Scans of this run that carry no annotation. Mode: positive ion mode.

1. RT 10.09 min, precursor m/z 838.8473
strong (>30%): 226.950 362.922 430.914
medium (5-30%): 175.045 184.077 185.075 200.945 227.950 337.217 342.055 377.264 382.871 432.925 449.913 498.897 500.907 517.793 529.408 566.886 573.295 630.272 660.547 697.524 705.542 780.598 781.543 818.558 836.552

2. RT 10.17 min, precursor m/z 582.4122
strong (>30%): 107.086 197.072 209.091 217.159 226.950 243.951 283.266 289.205 292.097 311.284 313.275 330.896 344.315 451.265 546.398 579.365 580.507
medium (5-30%): 50.945 155.060 253.144 256.271 284.881 308.904 319.153 338.204 351.217 516.772 556.872

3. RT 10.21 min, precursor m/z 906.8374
strong (>30%): 226.951 315.324 362.923 363.679 430.912 464.197 498.901 567.900 705.481 720.665 901.605 903.581 904.597
medium (5-30%): 207.137 282.951 331.222 345.175 361.165 387.141 432.918 568.900 588.169 634.862 635.348 647.562 835.762 839.855 902.567

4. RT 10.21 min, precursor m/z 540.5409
strong (>30%): 58.022 133.084 180.982 256.263 266.272 284.295 285.316 311.294 312.298 362.936 419.880 468.372 537.859 537.896 538.337
medium (5-30%): 77.884 123.039 188.981 212.243 257.256 274.273 311.335 348.788 418.390 424.326 537.414 538.293 538.620

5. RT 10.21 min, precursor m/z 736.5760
strong (>30%): 226.951 362.920 430.914 598.490 680.461 734.483 736.571
medium (5-30%): 111.120 148.019 151.147 187.145 193.088 227.146 317.223 349.148 364.149 382.168 411.317 435.344 455.297 501.848 530.316 595.479 596.515 627.302 651.558 676.464 728.106

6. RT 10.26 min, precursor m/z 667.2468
strong (>30%): 90.983 125.979 158.963 222.079 226.951 311.290 330.335 343.238 362.970 380.924 461.868 465.190 487.397 498.907 512.347 527.827 533.325 543.510 550.292 556.055 569.370 600.500 614.530 641.403 663.369 664.404 664.640 665.432

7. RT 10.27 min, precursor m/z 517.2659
strong (>30%): 517.259
medium (5-30%): 117.074 158.975 175.952 221.128 226.951 236.106 272.143 275.223 277.189 313.053 347.259 380.858 447.353 458.417 460.378 461.279 473.196 483.160 488.223 488.269 496.493 499.463 501.287 510.736 515.364 515.436 515.485

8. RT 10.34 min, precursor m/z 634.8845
strong (>30%): 226.951 558.488
medium (5-30%): 158.964 226.811 227.957 264.130 291.154 294.941 327.210 354.390 356.355 362.927 383.239 469.299 517.448 529.027 540.482 558.568 559.495 564.493 570.486 573.531 590.890 601.598 621.409 632.443 632.550 633.372

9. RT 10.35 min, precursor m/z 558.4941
strong (>30%): 216.927 226.952 258.223 283.256 284.117 311.291 480.830 555.865 558.490
medium (5-30%): 126.105 157.098 158.972 191.142 221.114 241.198 244.259 256.260 263.121 282.310 352.898 357.132 366.911 463.286 500.420 533.239 538.543 555.438 556.516

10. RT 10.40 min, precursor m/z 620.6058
strong (>30%): 226.949 336.325 620.598
medium (5-30%): 126.091 141.057 189.129 192.185 204.105 265.099 266.217 294.233 295.257 297.267 305.175 310.308 311.295 332.886 334.244 337.328 340.906 367.223 434.896 435.307 531.219 551.483 618.382 618.458 618.607

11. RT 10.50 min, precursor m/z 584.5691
strong (>30%): 283.263 311.294 312.299 527.367 582.585
medium (5-30%): 107.971 148.162 158.967 205.044 226.947 242.921 244.934 266.720 270.227 284.279 285.120 285.258 297.277 331.187 348.157 349.914 405.837 423.143 526.462 528.370 529.376 582.482 584.563

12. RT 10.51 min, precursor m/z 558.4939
strong (>30%): 558.486
medium (5-30%): 137.053 142.974 151.045 158.963 182.049 188.907 218.916 226.954 227.954 228.239 251.199 279.227 283.258 293.146 293.170 310.115 311.294 325.230 362.936 380.862 417.207 419.278 473.366 487.481 509.811 541.385 556.526

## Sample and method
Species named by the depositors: Bryozoan and Tunicates
MS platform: maXis
Study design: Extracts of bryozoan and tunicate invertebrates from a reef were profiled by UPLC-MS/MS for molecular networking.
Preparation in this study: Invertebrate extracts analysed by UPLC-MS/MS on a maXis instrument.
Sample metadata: material: invertebrate extract (bryozoan or tunicate); method: UPLC-MS/MS, maXis
Project: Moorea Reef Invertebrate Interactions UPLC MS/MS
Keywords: SILAC, Yeast
MassIVE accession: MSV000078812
